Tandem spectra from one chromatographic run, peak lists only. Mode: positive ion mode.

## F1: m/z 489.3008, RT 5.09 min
489.300|1.00  471.279|0.19  470.285|0.24  452.276|0.10  415.280|0.12  414.265|0.11  413.262|0.57  398.417|0.08  205.074|0.10  160.143|0.09

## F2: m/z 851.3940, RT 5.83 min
627.192|0.13  621.326|0.12  547.118|0.12  439.205|0.12  438.198|0.28  437.191|1.00  436.182|0.12  267.149|0.14  264.275|0.15  263.097|0.12

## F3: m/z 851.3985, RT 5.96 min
591.585|0.09  519.086|0.10  439.200|0.17  438.199|0.48  437.193|1.00  416.270|0.09  356.167|0.08  301.155|0.10  119.085|0.19  106.067|0.11

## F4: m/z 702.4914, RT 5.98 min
437.198|0.19  409.166|0.07  404.088|0.08  321.238|0.09  305.069|0.07  289.293|0.23  288.288|1.00  200.239|0.07  184.075|0.10  143.118|0.07

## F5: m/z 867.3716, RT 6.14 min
583.212|0.06  457.172|0.07  455.170|0.15  454.252|0.07  454.171|0.38  453.167|1.00  438.191|0.07  437.190|0.12  357.195|0.07  146.979|0.06

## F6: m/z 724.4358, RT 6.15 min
438.199|0.33  437.245|0.11  437.194|1.00  437.144|0.09  427.164|0.10  415.213|0.09  271.953|0.11  184.105|0.10  184.074|0.11  79.054|0.09

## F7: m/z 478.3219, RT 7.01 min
478.322|1.00  434.258|0.22  395.226|0.17  365.125|0.15  339.287|0.14  312.945|0.12  294.224|0.15  167.871|0.12  166.114|0.12  147.008|0.12

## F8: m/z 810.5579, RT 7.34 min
810.551|0.13  546.375|0.11  526.283|0.12  482.333|0.15  336.274|0.11  247.205|0.15  186.080|0.11  184.073|1.00  133.105|0.12  86.097|0.12

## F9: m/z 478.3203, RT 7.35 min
478.321|1.00  434.254|0.10  341.305|0.44  310.305|0.07  301.866|0.05  213.997|0.05  209.131|0.04  142.028|0.05  117.090|0.05  109.106|0.06

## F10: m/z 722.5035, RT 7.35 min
722.506|0.21  720.612|0.16  580.342|0.18  578.526|0.21  291.228|0.30  283.263|0.27  184.072|1.00  177.114|0.18  165.088|0.18  133.087|0.25

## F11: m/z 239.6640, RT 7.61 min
230.100|0.14  218.136|1.00  204.119|0.32  203.112|0.14  196.100|0.22  189.096|0.22  181.092|0.22  174.083|0.22  143.074|0.31  129.058|0.19

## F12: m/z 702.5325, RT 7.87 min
605.554|0.23  503.309|0.27  425.215|0.16  405.260|0.16  377.268|0.18  350.266|0.23  321.249|0.23  256.092|0.16  184.072|1.00  133.085|0.24

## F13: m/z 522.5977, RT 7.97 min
522.595|1.00  438.441|0.08  381.116|0.08  347.261|0.08  270.315|0.09  184.072|0.13  155.015|0.07  123.079|0.07  95.063|0.07  89.058|0.13

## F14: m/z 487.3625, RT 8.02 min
487.361|1.00  297.165|0.07  255.286|0.07  184.108|0.07  166.063|0.08  155.079|0.07  133.091|0.07  118.090|0.10  99.047|0.07  93.066|0.07

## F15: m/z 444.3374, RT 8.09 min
444.340|1.00  442.327|0.29  425.412|0.26  261.128|0.24  223.047|0.25  163.155|0.23  157.143|0.23  141.080|0.24  99.043|0.24  64.036|0.28

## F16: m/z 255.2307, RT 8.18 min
158.156|0.74  150.139|0.85  134.012|0.80  116.107|0.65  107.087|1.00  102.091|0.65  95.087|0.76  91.060|0.74  88.076|0.75  83.086|0.67

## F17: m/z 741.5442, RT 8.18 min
741.552|0.46  683.479|0.19  682.475|0.40  604.535|0.18  603.539|0.27  601.517|0.26  600.501|0.29  599.504|1.00  558.482|0.43  184.073|0.46

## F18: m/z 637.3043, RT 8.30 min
637.304|0.41  583.253|0.19  582.244|0.43  581.241|1.00  526.187|0.21  525.179|0.65  469.119|0.16  393.085|0.33  337.024|0.15  184.078|0.21

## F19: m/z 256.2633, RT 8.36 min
256.260|1.00  218.046|0.14  200.193|0.15  175.109|0.14  102.091|0.14  97.096|0.14  95.085|0.15  84.082|0.15  81.069|0.15  77.039|0.15

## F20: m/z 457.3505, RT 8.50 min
457.350|1.00  455.505|0.06  454.497|0.12  382.348|0.07  325.304|0.11  189.074|0.08  175.147|0.09  174.150|0.09  95.082|0.06  81.067|0.05

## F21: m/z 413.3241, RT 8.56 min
413.326|1.00  347.302|0.09  313.152|0.10  298.269|0.12  195.138|0.09  135.126|0.11  121.097|0.09  115.089|0.13  97.107|0.08  85.063|0.09

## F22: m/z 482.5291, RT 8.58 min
482.530|1.00  465.355|0.13  464.520|0.11  287.093|0.12  258.284|0.20  254.283|0.19  240.274|0.10  184.074|0.20  139.076|0.11  116.070|0.11

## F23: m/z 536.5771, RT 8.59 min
536.576|1.00  264.268|0.75  249.120|0.10  234.983|0.10  170.111|0.10  149.024|0.15  132.047|0.10  125.000|0.12  101.075|0.10  86.097|0.10

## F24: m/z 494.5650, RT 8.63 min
494.567|1.00  450.473|0.09  441.807|0.08  376.223|0.09  363.865|0.09  273.033|0.08  254.287|0.08  184.073|0.14  99.114|0.08  84.080|0.08

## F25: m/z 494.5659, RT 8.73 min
494.565|1.00  478.535|0.11  301.355|0.11  273.263|0.09  235.220|0.09  184.074|0.15  175.107|0.08  118.090|0.09  95.083|0.13  81.067|0.10

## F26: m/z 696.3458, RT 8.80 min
660.281|0.13  659.286|1.00  638.306|0.18  637.308|0.43  581.242|0.37  525.190|0.12  389.293|0.14  286.225|0.12  184.074|0.32  85.030|0.12

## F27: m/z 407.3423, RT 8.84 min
407.341|1.00  405.297|0.06  359.290|0.05  264.270|0.13  250.177|0.08  206.044|0.05  184.074|0.16  149.023|0.07  124.999|0.05  119.090|0.05

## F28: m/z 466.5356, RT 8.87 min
466.534|1.00  318.327|0.14  311.147|0.13  223.207|0.13  199.051|0.17  184.076|0.23  181.900|0.14  145.106|0.13  135.082|0.13  99.118|0.15

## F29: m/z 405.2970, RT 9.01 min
403.323|0.81  360.309|0.54  264.268|1.00  191.187|0.58  183.086|0.54  174.127|0.58  161.097|0.54  135.084|0.58  123.119|0.50  121.070|0.52

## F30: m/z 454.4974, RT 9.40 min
454.498|1.00  383.335|0.20  257.153|0.16  254.287|0.24  244.261|0.36  226.254|0.37  198.221|0.16  152.064|0.21  149.028|0.16  105.032|0.16

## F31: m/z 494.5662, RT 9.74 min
494.567|1.00  478.537|0.03  270.311|0.04  254.287|0.08  243.180|0.04  215.130|0.03  184.071|0.04  127.113|0.03  125.059|0.03  84.091|0.03

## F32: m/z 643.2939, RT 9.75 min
643.295|1.00  640.504|0.08  612.460|0.07  585.409|0.05  350.198|0.06  318.299|0.05  191.100|0.05  153.002|0.06  111.088|0.05  103.118|0.06

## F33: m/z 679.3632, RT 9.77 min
643.293|0.26  621.307|0.31  565.245|0.35  510.189|0.17  509.184|1.00  453.123|0.21  335.178|0.22  279.115|0.21  271.205|0.21  223.053|0.18

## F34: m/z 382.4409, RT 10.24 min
382.439|1.00  340.356|0.26  312.303|0.23  248.174|0.23  239.081|0.22  173.136|0.23  166.094|0.21  141.071|0.21  98.070|0.21  93.068|0.21

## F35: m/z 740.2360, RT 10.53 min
738.659|0.15  603.534|1.00  602.527|0.17  601.519|0.35  265.253|0.16  187.084|0.15  186.077|0.25  185.076|0.31  184.074|0.97  123.116|0.14

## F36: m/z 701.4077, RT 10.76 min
701.408|0.32  607.387|0.08  606.556|0.07  604.540|0.09  563.502|0.10  325.274|0.14  201.114|0.08  185.076|0.09  184.073|1.00  98.988|0.07

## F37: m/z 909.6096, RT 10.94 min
424.465|0.05  250.129|0.07  249.138|0.16  248.164|0.07  247.165|1.00  245.236|0.05  245.136|0.05  245.098|0.09  207.009|0.06  124.084|0.30

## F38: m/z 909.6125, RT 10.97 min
249.181|0.12  249.137|0.21  248.168|0.28  248.112|0.15  247.165|1.00  245.144|0.13  245.096|0.09  244.159|0.13  243.155|0.09  124.087|0.26

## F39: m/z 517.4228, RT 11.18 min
515.541|0.84  515.479|0.63  515.460|0.74  515.433|0.70  515.396|1.00  514.535|0.65  217.205|0.74  128.100|0.60  125.061|0.61  101.075|0.67

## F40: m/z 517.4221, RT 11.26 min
517.428|0.68  515.534|0.56  515.350|0.54  514.539|1.00  477.389|0.66  471.404|0.62  152.184|0.65  124.089|0.67  121.100|0.62  107.060|0.56

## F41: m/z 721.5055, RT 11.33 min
719.821|0.14  719.610|0.13  718.827|0.13  663.450|0.13  627.535|0.15  608.391|0.19  578.522|0.41  577.521|0.26  184.073|1.00  132.100|0.18

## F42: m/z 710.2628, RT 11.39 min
708.638|0.08  708.260|0.21  707.352|0.07  670.238|0.22  669.236|0.26  668.241|0.32  667.238|1.00  664.455|0.11  663.450|0.11  611.174|0.07

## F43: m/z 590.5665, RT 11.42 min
590.559|0.52  587.538|0.21  328.330|0.22  325.324|0.27  310.306|0.26  309.297|0.29  308.294|1.00  307.312|0.20  124.085|0.35  101.070|0.19

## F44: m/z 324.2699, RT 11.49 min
324.273|1.00  322.243|0.14  230.138|0.15  221.151|0.13  214.256|0.13  211.073|0.16  154.071|0.13  149.023|0.24  112.021|0.21  99.013|0.13

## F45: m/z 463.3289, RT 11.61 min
463.326|0.44  409.725|0.38  261.105|0.35  251.083|1.00  242.283|0.49  239.084|0.41  186.085|0.37  181.121|0.43  110.036|0.40  101.073|0.43

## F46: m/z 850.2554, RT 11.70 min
445.113|0.27  429.088|0.26  371.102|0.98  359.031|0.33  356.073|0.49  355.073|1.00  299.059|0.28  285.012|0.24  223.062|0.31  184.075|0.49

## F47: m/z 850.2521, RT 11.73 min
446.118|0.22  445.119|0.27  429.090|0.26  371.100|0.42  356.072|0.72  355.070|1.00  299.060|0.41  297.080|0.23  281.048|0.30  184.075|0.22

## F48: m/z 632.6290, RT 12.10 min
629.549|0.13  619.598|0.16  319.227|0.15  283.313|0.13  282.275|0.18  280.074|0.15  268.304|0.14  265.270|0.17  264.267|1.00  97.104|0.13

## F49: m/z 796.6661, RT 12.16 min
794.521|0.19  654.546|0.25  653.549|0.43  616.610|0.17  579.521|0.17  467.416|0.16  185.076|0.30  184.072|1.00  113.100|0.19  60.022|0.15

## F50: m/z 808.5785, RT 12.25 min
808.584|0.49  806.562|0.37  749.512|0.38  627.534|0.27  605.551|0.25  482.531|0.25  185.077|0.30  184.072|1.00  146.981|0.66  124.085|0.32

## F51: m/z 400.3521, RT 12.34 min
400.357|1.00  311.294|0.11  291.258|0.12  284.250|0.11  239.123|0.12  198.219|0.13  173.132|0.12  144.080|0.13  125.099|0.12  123.080|0.13

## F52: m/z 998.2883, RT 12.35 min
446.116|0.30  445.117|0.56  373.098|0.29  372.096|0.30  371.103|1.00  359.033|0.22  356.071|0.27  355.069|0.77  299.062|0.22  297.086|0.27

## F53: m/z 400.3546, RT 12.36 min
400.357|1.00  385.186|0.10  286.121|0.10  244.178|0.09  154.059|0.10  137.120|0.12  132.065|0.09  118.083|0.09  97.066|0.10  96.090|0.10

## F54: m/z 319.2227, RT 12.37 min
295.073|0.78  269.229|0.71  264.131|0.89  236.102|1.00  179.147|0.69  157.106|0.75  130.158|0.86  126.092|0.71  123.084|0.93  94.068|0.70

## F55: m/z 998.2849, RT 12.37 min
445.118|0.28  430.094|0.24  429.087|0.38  372.101|0.41  371.101|1.00  361.023|0.23  356.071|0.19  355.071|0.80  299.059|0.20  297.080|0.24

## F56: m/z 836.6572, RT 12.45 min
836.659|1.00  834.666|0.13  834.618|0.17  579.534|0.12  430.433|0.12  393.213|0.10  185.075|0.10  184.072|0.46  125.000|0.14  86.097|0.11

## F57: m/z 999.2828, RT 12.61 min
446.120|0.28  445.116|0.35  430.086|0.28  429.085|0.59  372.102|0.56  371.100|1.00  357.065|0.25  356.072|0.50  355.067|0.85  285.001|0.26

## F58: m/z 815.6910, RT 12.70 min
797.657|0.07  755.346|0.06  634.609|0.07  616.602|0.09  604.608|0.11  522.583|0.08  265.271|0.06  264.267|0.11  184.073|1.00  101.072|0.07

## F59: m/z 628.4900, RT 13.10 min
561.509|0.28  560.501|1.00  510.565|0.16  509.548|0.16  508.543|0.30  264.273|0.25  137.137|0.15  124.087|0.38  123.089|0.20  113.136|0.19

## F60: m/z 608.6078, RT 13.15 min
508.540|0.20  426.283|0.15  264.266|0.36  209.117|0.18  162.101|0.18  136.064|0.15  125.072|0.20  101.071|1.00  99.074|0.34  95.083|0.16

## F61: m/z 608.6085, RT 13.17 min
352.351|0.15  265.278|0.14  264.268|0.22  230.136|0.13  198.152|0.15  155.013|0.13  104.105|0.14  102.074|0.16  101.070|1.00  97.074|0.14

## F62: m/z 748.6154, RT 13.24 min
748.612|0.07  606.550|0.14  605.550|0.14  604.537|0.10  575.503|0.07  385.277|0.07  265.252|0.06  225.133|0.06  185.074|0.06  184.074|1.00

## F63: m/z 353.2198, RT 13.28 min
255.121|0.08  254.139|0.13  231.139|0.19  230.141|1.00  214.099|0.06  189.114|0.10  149.089|0.20  148.087|0.96  124.085|0.14  92.026|0.06

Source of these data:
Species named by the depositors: Pseudomonas aeruginosa group
Mass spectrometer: maXis
Sample: material: sputum culture in artificial CF medium; setting: pH 6; health: cystic fibrosis
Dataset: WinCF pH Experiments
Accession: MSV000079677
